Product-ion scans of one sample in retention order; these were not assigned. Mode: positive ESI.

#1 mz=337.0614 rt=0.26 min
#	peak_mz	intensity %
1	337.0609	100
2	279.0554	16
3	247.0659	6
4	233.0505	6
5	217.0556	6
6	204.0242	27
7	203.0765	13
8	175.0453	8
9	140.0681	12
10	138.0526	6
11	132.0032	15
12	96.9217	35
13	82.9449	12
14	80.9478	18

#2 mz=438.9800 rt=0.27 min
#	peak_mz	intensity %
1	404.0103	11
2	403.0073	100
3	381.0241	12
4	199.9906	5
5	114.8930	5
6	112.8956	15
7	80.9479	6
8	62.9820	5

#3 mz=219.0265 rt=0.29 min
#	peak_mz	intensity %
1	219.0271	5
2	177.0611	12
3	172.9523	9
4	162.0499	50
5	160.0342	11
6	159.0654	5
7	159.0507	7
8	144.1018	15
9	90.9765	39
10	85.0284	41
11	82.9449	100
12	80.9479	12
13	60.0812	5

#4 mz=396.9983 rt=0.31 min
#	peak_mz	intensity %
1	396.9978	100
2	280.0969	6
3	215.9675	9
4	207.0167	5
5	180.9042	9
6	178.0263	6
7	162.0519	5
8	150.9789	6
9	135.0049	7
10	112.8959	11
11	104.1076	4
12	98.9189	14
13	96.9217	23
14	80.9487	5

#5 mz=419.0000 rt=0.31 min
#	peak_mz	intensity %
1	383.0297	9
2	382.0281	30
3	381.0253	100
4	375.0087	10
5	359.0435	9
6	353.0303	4
7	337.0354	7
8	323.0192	7
9	269.0522	5
10	255.0322	11
11	199.9907	29
12	140.0683	6
13	112.8956	6
14	62.9820	5

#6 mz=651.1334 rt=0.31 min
#	peak_mz	intensity %
1	360.0464	6
2	359.0432	46
3	316.0821	13
4	315.0787	100
5	269.0477	7

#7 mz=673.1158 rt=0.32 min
#	peak_mz	intensity %
1	673.1156	5
2	382.0284	5
3	381.0252	37
4	338.0644	14
5	337.0612	100
6	316.0821	9
7	315.0786	71
8	279.0555	5
9	204.0243	8
10	199.9907	8

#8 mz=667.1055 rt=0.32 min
#	peak_mz	intensity %
1	377.0163	7
2	376.0190	13
3	375.0161	100
4	331.0529	17
5	316.0822	6
6	315.0786	51

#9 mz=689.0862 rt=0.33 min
#	peak_mz	intensity %
1	396.9984	24
2	355.0337	6
3	354.0387	13
4	353.0353	100
5	337.0608	9
6	331.0525	7
7	316.0820	9
8	315.0787	71

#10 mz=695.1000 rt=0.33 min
#	peak_mz	intensity %
1	695.1018	11
2	403.0076	26
3	360.0461	13
4	359.0433	100
5	353.0391	6
6	338.0686	8
7	337.0611	58
8	331.0587	6
9	316.0882	9
10	315.0793	76
11	287.0627	8
12	269.0480	19
13	204.0273	13
14	199.9934	7

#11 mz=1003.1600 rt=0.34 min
#	peak_mz	intensity %
1	711.0831	7
2	375.0167	26
3	353.0346	22
4	337.0612	12
5	331.0524	21
6	316.0879	10
7	315.0786	100

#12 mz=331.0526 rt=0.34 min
#	peak_mz	intensity %
1	331.0529	100
2	305.0693	4
3	288.0611	2
4	287.0543	12
5	269.0485	3
6	261.0791	2
7	243.0645	8
8	225.0545	7
9	201.0570	1
10	199.0785	3
11	181.0671	1
12	164.0247	1
13	125.1080	1
14	56.9652	5

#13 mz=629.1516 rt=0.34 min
#	peak_mz	intensity %
1	338.0640	13
2	337.0608	100
3	315.0786	13
4	204.0241	6

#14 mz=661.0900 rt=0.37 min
#	peak_mz	intensity %
1	370.0088	5
2	369.0038	36
3	316.0824	21
4	315.0786	100
5	276.1440	6

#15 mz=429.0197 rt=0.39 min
#	peak_mz	intensity %
1	332.0537	15
2	331.0439	100
3	305.0648	19
4	288.0606	4
5	287.0544	49
6	269.0483	13
7	261.0776	6
8	243.0644	30
9	225.0580	24
10	199.0789	8
11	184.0753	8

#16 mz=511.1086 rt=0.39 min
#	peak_mz	intensity %
1	381.0249	22
2	337.0667	14
3	332.0525	14
4	331.0441	100
5	305.0647	16
6	287.0540	48
7	269.0481	11
8	261.0773	8
9	243.0649	24
10	225.0542	18
11	176.0678	11

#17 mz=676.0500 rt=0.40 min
#	peak_mz	intensity %
1	420.9919	6
2	333.0586	7
3	332.0579	5
4	331.0526	100
5	315.0852	15
6	293.1014	20
7	287.0576	4
8	160.0604	25
9	132.0670	5
10	58.0659	15

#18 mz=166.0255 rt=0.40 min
#	peak_mz	intensity %
1	139.0390	14
2	121.0841	11
3	120.9807	5
4	120.0807	100
5	102.9701	11
6	84.9596	45
7	56.9652	5

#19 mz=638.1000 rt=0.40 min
#	peak_mz	intensity %
1	294.1007	7
2	293.0969	59
3	276.1476	6
4	161.0658	6
5	160.0603	100
6	132.0656	35

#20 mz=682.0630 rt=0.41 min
#	peak_mz	intensity %
1	390.9867	18
2	316.0822	13
3	315.0787	100
4	315.0448	4

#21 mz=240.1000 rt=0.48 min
#	peak_mz	intensity %
1	240.1016	100
2	224.0918	2
3	222.0431	3
4	218.0122	1
5	178.0556	1
6	153.0537	2
7	151.9853	1
8	128.0469	3
9	122.0281	1
10	120.0122	1
11	112.0380	1
12	84.9601	1
13	81.0704	1
14	56.9654	1

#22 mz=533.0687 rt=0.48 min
#	peak_mz	intensity %
1	369.1170	14
2	369.0030	7
3	367.9908	28
4	353.0330	7
5	325.0067	11
6	324.0006	100
7	282.9990	5
8	281.9953	5
9	280.0140	7
10	264.9873	51
11	251.9832	7
12	239.0108	8
13	238.0033	5
14	222.0462	6

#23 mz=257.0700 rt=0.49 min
#	peak_mz	intensity %
1	239.0636	8
2	234.9513	8
3	184.0731	7
4	128.0707	9
5	125.0000	8
6	104.1069	100
7	86.0965	5

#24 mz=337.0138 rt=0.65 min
#	peak_mz	intensity %
1	311.0339	38
2	293.0297	21
3	285.0579	12
4	279.0595	23
5	268.0501	21
6	267.0446	99
7	216.0900	18
8	215.0871	100
9	204.0275	28
10	197.0792	67
11	195.0280	10
12	156.0153	21
13	141.9995	28
14	132.0045	12

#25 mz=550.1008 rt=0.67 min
#	peak_mz	intensity %
1	346.0088	9
2	302.0242	9
3	205.0972	37
4	189.0770	13
5	188.0706	100
6	146.0600	18
7	112.1007	5

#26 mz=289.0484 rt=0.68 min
#	peak_mz	intensity %
1	280.0712	7
2	279.0643	40
3	262.0573	14
4	261.0541	100
5	261.0293	5
6	243.0475	7
7	235.0750	9
8	233.0630	4
9	217.0648	18
10	215.0522	8
11	192.0333	12
12	174.0250	6
13	84.9606	5
14	56.9656	6

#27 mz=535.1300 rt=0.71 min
#	peak_mz	intensity %
1	332.0513	20
2	331.0438	100
3	305.0699	17
4	287.0537	49
5	269.0476	16
6	243.0685	23
7	225.0582	23
8	199.0775	5
9	188.0730	18
10	109.0667	4

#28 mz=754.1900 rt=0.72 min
#	peak_mz	intensity %
1	346.0145	20
2	345.9738	4
3	302.0219	7
4	206.1021	6
5	205.0971	63
6	189.0764	16
7	188.0707	100
8	159.0933	4
9	146.0611	4
10	112.1004	4

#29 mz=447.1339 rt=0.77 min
#	peak_mz	intensity %
1	430.1165	6
2	402.1175	5
3	386.1225	5
4	378.0072	5
5	279.0654	36
6	262.0604	9
7	261.0541	100
8	233.8969	4
9	217.0686	18
10	215.0513	5
11	188.0726	15
12	108.8946	4

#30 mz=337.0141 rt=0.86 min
#	peak_mz	intensity %
1	317.0585	10
2	311.0397	39
3	285.0578	14
4	279.0598	12
5	268.0486	11
6	267.0449	87
7	249.0374	10
8	229.0997	13
9	216.0909	15
10	215.0901	100
11	204.0255	23
12	197.0792	44
13	188.0727	10
14	141.9986	23

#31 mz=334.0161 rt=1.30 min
#	peak_mz	intensity %
1	306.0001	29
2	287.9836	100
3	242.0362	12
4	225.0309	10
5	224.0225	71
6	206.0143	11
7	198.0453	8
8	196.0305	22
9	180.0358	6
10	178.0197	10
11	132.0457	6
12	91.0429	5

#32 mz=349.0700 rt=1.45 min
#	peak_mz	intensity %
1	277.0867	53
2	276.3431	9
3	260.0840	10
4	260.0597	9
5	259.0790	100
6	224.0627	9
7	218.0512	14
8	217.1369	10
9	206.0519	15
10	203.0836	25
11	134.0139	16
12	116.0023	23
13	97.9916	10
14	70.0658	34

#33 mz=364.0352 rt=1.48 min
#	peak_mz	intensity %
1	275.0470	10
2	274.0388	100
3	259.0761	7
4	224.9426	5
5	149.0252	20
6	64.9513	6

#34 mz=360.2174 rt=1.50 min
#	peak_mz	intensity %
1	360.2177	39
2	338.9120	8
3	259.0777	10
4	234.0239	7
5	212.0084	5
6	146.0982	100
7	128.0893	10
8	123.1182	22
9	106.0675	5
10	81.0702	13
11	70.0093	5
12	59.9856	4

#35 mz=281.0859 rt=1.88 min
#	peak_mz	intensity %
1	281.0862	86
2	214.1166	10
3	206.0389	100
4	205.0468	72
5	204.0437	63
6	158.0066	42
7	157.0148	31
8	156.0112	31
9	125.0906	38
10	124.0869	92
11	109.0477	18
12	108.0443	44
13	93.0526	11
14	92.0493	26

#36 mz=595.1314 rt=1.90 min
#	peak_mz	intensity %
1	486.3083	4
2	485.3123	17
3	319.0482	6
4	318.0550	16
5	317.0456	100
6	301.0750	4

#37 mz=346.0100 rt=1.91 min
#	peak_mz	intensity %
1	346.0149	9
2	303.0283	10
3	302.0242	42
4	243.0094	8
5	230.0021	9
6	217.0267	18
7	212.0265	6
8	174.0109	10
9	172.0315	13
10	162.0103	10
11	116.9520	8
12	112.0994	100
13	99.0927	8
14	70.0654	17

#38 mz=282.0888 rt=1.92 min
#	peak_mz	intensity %
1	282.0892	37
2	213.1137	7
3	207.0426	20
4	206.0387	100
5	205.0466	12
6	204.0439	7
7	159.0101	9
8	158.0065	47
9	157.0150	6
10	125.0906	15
11	124.0869	66
12	109.0477	8
13	108.0443	28
14	92.0492	14

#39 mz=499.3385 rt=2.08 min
#	peak_mz	intensity %
1	499.3357	30
2	199.1550	13
3	198.1490	100
4	102.0913	63
5	100.0765	21

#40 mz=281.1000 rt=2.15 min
#	peak_mz	intensity %
1	224.0284	17
2	223.0347	12
3	222.0314	79
4	182.0178	14
5	181.0244	7
6	180.0210	69
7	60.0811	100

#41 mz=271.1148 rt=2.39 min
#	peak_mz	intensity %
1	271.1144	100
2	95.0860	1

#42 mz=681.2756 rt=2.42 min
#	peak_mz	intensity %
1	430.1677	25
2	429.1651	94
3	411.1617	13
4	383.1615	9
5	301.1586	14
6	299.1431	13
7	286.1265	26
8	285.1224	91
9	284.1311	15
10	267.1167	40
11	266.1204	15
12	224.1070	37
13	153.0751	6
14	152.0705	100

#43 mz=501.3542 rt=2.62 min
#	peak_mz	intensity %
1	501.3544	42
2	123.1185	11
3	118.0875	9
4	102.0913	100

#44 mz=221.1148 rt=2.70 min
#	peak_mz	intensity %
1	221.1146	27
2	199.9966	100
3	198.0030	13
4	194.9933	7
5	177.0072	6
6	176.9805	90
7	176.0319	4
8	175.0295	4
9	174.9849	30
10	123.0814	5
11	90.9765	56
12	58.0658	4

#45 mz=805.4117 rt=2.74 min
#	peak_mz	intensity %
1	380.9448	5
2	316.1315	5
3	288.9181	5
4	220.1685	4
5	184.0733	100
6	172.8079	5
7	159.0935	19
8	86.0971	21
9	86.0920	5

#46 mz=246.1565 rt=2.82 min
#	peak_mz	intensity %
1	206.1346	14
2	205.1311	100
3	178.1201	23
4	124.0870	12

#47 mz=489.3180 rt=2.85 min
#	peak_mz	intensity %
1	489.3155	26
2	123.1183	13
3	102.0913	100

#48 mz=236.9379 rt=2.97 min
#	peak_mz	intensity %
1	231.9335	13
2	230.0448	19
3	213.9225	100
4	203.9381	16
5	202.0334	68
6	201.9259	23
7	193.0282	86
8	183.9121	27
9	170.0522	48
10	169.9329	15
11	161.0471	54
12	156.0135	14
13	93.0572	14
14	55.9348	35

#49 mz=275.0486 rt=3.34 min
#	peak_mz	intensity %
1	275.0514	6
2	252.9529	5
3	229.9383	6
4	211.9276	10
5	145.0480	14
6	144.0444	100
7	132.0113	15
8	117.9988	6
9	99.9879	8
10	86.0068	6

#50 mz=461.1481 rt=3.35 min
#	peak_mz	intensity %
1	416.1445	22
2	415.1428	100
3	397.1392	7
4	342.1136	9
5	341.1053	30
6	149.0142	7
7	131.0030	7
8	112.9915	6

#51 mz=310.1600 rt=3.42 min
#	peak_mz	intensity %
1	286.9260	19
2	279.1422	20
3	278.1379	100
4	232.1357	5
5	168.0675	4
6	156.0788	19
7	156.0135	13
8	123.0431	5
9	108.0453	13

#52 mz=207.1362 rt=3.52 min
#	peak_mz	intensity %
1	207.1359	5
2	162.0072	4
3	143.9969	43
4	125.9863	15
5	120.9809	8
6	102.9702	22
7	84.9597	100

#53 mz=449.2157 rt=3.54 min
#	peak_mz	intensity %
1	449.2151	100
2	232.8448	4
3	144.9204	4
4	114.1055	4
5	102.0919	4
6	89.0605	8
7	81.0705	14
8	76.0397	4
9	72.9588	3

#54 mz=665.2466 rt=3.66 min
#	peak_mz	intensity %
1	443.1508	9
2	333.1081	21
3	316.1421	19
4	316.1028	9
5	315.1382	81
6	315.1009	53
7	291.0985	7
8	269.0917	17
9	233.0920	41
10	189.0766	11
11	188.0708	100
12	184.0755	6
13	160.0770	5
14	101.0243	10

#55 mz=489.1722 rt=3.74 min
#	peak_mz	intensity %
1	445.1461	5
2	444.1435	22
3	443.1404	100
4	425.1310	38
5	407.1255	12
6	363.1907	15
7	345.1765	11
8	213.9725	12
9	195.9618	16
10	190.9561	24
11	172.9425	31
12	123.0428	5
13	89.0603	5

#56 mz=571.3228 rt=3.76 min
#	peak_mz	intensity %
1	571.3278	11
2	518.7798	6
3	444.1497	6
4	443.1411	24
5	425.1351	6
6	203.1129	6
7	202.1077	100
8	195.9611	6
9	184.0763	46
10	172.9449	5
11	145.0517	22
12	123.1184	16
13	104.1081	30
14	81.0705	7

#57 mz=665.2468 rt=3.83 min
#	peak_mz	intensity %
1	511.2005	25
2	443.1472	26
3	333.1078	29
4	316.1425	19
5	316.1063	17
6	315.1383	100
7	315.1011	88
8	269.0961	17
9	233.0920	52
10	232.0884	14
11	205.1002	21
12	189.0770	16
13	188.0707	84
14	172.0784	17

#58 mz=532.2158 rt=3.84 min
#	peak_mz	intensity %
1	487.1948	6
2	486.1844	18
3	446.1605	17
4	445.1569	68
5	427.1460	25
6	409.1437	8
7	365.2056	7
8	347.1907	9
9	213.9692	65
10	195.9587	78
11	190.9534	77
12	172.9427	100
13	154.9322	27
14	89.0604	6

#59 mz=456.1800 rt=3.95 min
#	peak_mz	intensity %
1	415.1594	11
2	142.9386	100

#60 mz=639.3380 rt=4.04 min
#	peak_mz	intensity %
1	448.2490	7
2	447.2385	18
3	427.2921	7
4	409.2803	7
5	272.2132	8
6	271.2049	41
7	254.1980	21
8	253.1946	100
9	253.1704	5
10	173.1346	8
11	147.1187	9
12	81.0704	5

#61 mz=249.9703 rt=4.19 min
#	peak_mz	intensity %
1	249.9713	4
2	227.9577	11
3	226.9543	100
4	226.9336	5
5	209.9466	8
6	208.9436	54
7	203.9383	61
8	185.9279	23
9	121.1023	9
10	93.0706	8

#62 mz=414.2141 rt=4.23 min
#	peak_mz	intensity %
1	374.1898	26
2	373.1864	100
3	330.1803	9
4	318.1255	5
5	317.1239	25
6	274.1177	15
7	257.0913	6
8	142.9404	5
9	76.0400	4
10	57.0703	8

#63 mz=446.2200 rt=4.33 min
#	peak_mz	intensity %
1	149.0617	6
2	147.0671	15
3	135.0820	6
4	134.0698	6
5	133.0647	100
6	129.0562	6
7	119.0855	38
8	111.0452	4
9	69.0337	13

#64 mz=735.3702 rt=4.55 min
#	peak_mz	intensity %
1	210.1233	15
2	209.1171	100
3	184.0732	42
4	173.0981	12
5	136.0851	6
6	135.0804	68
7	107.0496	4

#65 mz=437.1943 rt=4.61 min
#	peak_mz	intensity %
1	437.1935	100
2	426.4802	5
3	184.0752	11
4	86.0972	6
5	85.0290	8
6	81.0706	5
7	62.0952	4
8	53.0059	4
9	51.9914	4

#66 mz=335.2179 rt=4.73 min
#	peak_mz	intensity %
1	335.2184	100
2	317.2113	6
3	280.9008	5
4	250.2561	6
5	184.0755	11
6	121.1022	6
7	118.0728	5
8	114.8683	5
9	95.0858	8
10	93.0705	7
11	83.0863	5
12	81.0703	8
13	63.9318	5
14	57.0707	8

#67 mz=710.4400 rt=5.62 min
#	peak_mz	intensity %
1	652.4756	6
2	652.3752	4
3	651.3743	15
4	528.3814	6
5	527.3719	25
6	283.2662	13
7	184.0734	100
8	146.9836	16
9	86.0964	36

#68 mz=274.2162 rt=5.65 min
#	peak_mz	intensity %
1	274.2159	100
2	259.1977	1
3	201.1667	2
4	149.0973	1
5	135.0818	1
6	111.0816	1
7	97.0647	2
8	69.0706	1

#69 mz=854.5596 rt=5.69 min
#	peak_mz	intensity %
1	671.4965	5
2	185.0768	6
3	184.0733	100
4	146.9817	26
5	124.9998	5
6	86.0964	33

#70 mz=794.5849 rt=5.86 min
#	peak_mz	intensity %
1	185.0768	5
2	184.0733	100
3	146.9817	16
4	124.9998	5
5	86.0964	19

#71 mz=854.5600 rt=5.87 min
#	peak_mz	intensity %
1	185.0793	5
2	184.0733	100
3	146.9818	21
4	86.0964	27

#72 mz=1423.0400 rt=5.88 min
#	peak_mz	intensity %
1	646.5032	8
2	645.4855	18
3	184.0736	17
4	146.9818	100
5	86.0963	61

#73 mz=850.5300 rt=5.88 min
#	peak_mz	intensity %
1	185.0769	6
2	184.0733	100
3	146.9818	12
4	124.9999	5
5	86.0964	22

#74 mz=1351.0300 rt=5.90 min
#	peak_mz	intensity %
1	184.0734	100
2	146.9817	74
3	86.0964	38

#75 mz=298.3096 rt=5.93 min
#	peak_mz	intensity %
1	298.3140	100
2	263.2364	40
3	245.2256	50
4	123.1170	44
5	111.1168	40
6	109.1012	61
7	97.1011	97
8	95.0854	97
9	83.0855	92
10	81.0699	94
11	71.0857	86
12	69.0700	82
13	67.0545	47
14	57.0703	98

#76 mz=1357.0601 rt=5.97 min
#	peak_mz	intensity %
1	185.0768	6
2	184.0734	100
3	146.9817	17
4	86.0964	12

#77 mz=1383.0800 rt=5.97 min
#	peak_mz	intensity %
1	185.0772	5
2	184.0733	100
3	146.9818	20
4	86.0964	17

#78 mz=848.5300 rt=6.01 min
#	peak_mz	intensity %
1	597.4940	4
2	250.2524	7
3	185.0767	6
4	184.0733	100
5	146.9818	39
6	125.0013	4
7	86.0964	31

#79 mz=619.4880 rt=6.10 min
#	peak_mz	intensity %
1	619.4898	100
2	340.2545	25
3	339.2500	99
4	184.0732	39
5	73.0291	5

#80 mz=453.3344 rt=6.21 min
#	peak_mz	intensity %
1	453.3326	32
2	444.1238	4
3	413.2711	6
4	188.0417	8
5	187.0367	100
6	57.0705	5

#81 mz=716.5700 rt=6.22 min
#	peak_mz	intensity %
1	265.2710	6
2	264.2677	22
3	184.0734	100
4	86.0964	11

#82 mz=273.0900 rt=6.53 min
#	peak_mz	intensity %
1	273.0937	100
2	223.2000	2
3	203.1744	2
4	57.0258	2

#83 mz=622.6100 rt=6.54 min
#	peak_mz	intensity %
1	343.2203	13
2	282.2825	10
3	265.2711	14
4	264.2678	100
5	264.2416	6
6	252.2714	7
7	236.2373	31
8	184.0735	33

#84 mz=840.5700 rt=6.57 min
#	peak_mz	intensity %
1	185.0795	8
2	184.0733	100
3	146.9818	33
4	125.0007	4
5	86.0964	28

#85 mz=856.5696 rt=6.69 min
#	peak_mz	intensity %
1	675.5469	5
2	673.5280	7
3	185.0787	5
4	184.0734	100
5	146.9818	47
6	86.0964	42

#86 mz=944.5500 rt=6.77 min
#	peak_mz	intensity %
1	928.8117	5
2	808.5922	8
3	749.5283	6
4	625.5206	13
5	354.2601	4
6	290.1945	4
7	146.9817	100
8	86.0964	47
9	81.0704	4

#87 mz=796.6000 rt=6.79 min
#	peak_mz	intensity %
1	185.0769	6
2	184.0733	100
3	146.9818	17
4	124.9999	5
5	86.0964	22

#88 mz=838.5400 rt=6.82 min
#	peak_mz	intensity %
1	655.4875	7
2	185.0768	8
3	184.0733	100
4	146.9818	16
5	124.9997	5
6	86.0964	29

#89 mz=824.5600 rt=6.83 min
#	peak_mz	intensity %
1	185.0769	9
2	184.0733	100
3	162.9582	6
4	146.9818	20
5	86.0964	27

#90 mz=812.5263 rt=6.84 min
#	peak_mz	intensity %
1	629.4737	5
2	185.0769	10
3	184.0733	100
4	146.9817	7
5	124.9998	5
6	86.0964	21

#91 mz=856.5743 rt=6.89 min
#	peak_mz	intensity %
1	675.5411	5
2	673.5283	5
3	185.0767	6
4	184.0733	100
5	146.9817	41
6	125.0010	5
7	86.0964	36
8	57.0707	4

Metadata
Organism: Homo sapiens
MS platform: Q Exactive
Preparation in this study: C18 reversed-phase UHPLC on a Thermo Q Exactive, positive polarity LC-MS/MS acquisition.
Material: blood plasma
Method: C18 RP-UHPLC, positive mode, Q Exactive
Study: ONR HumanStudy
Repository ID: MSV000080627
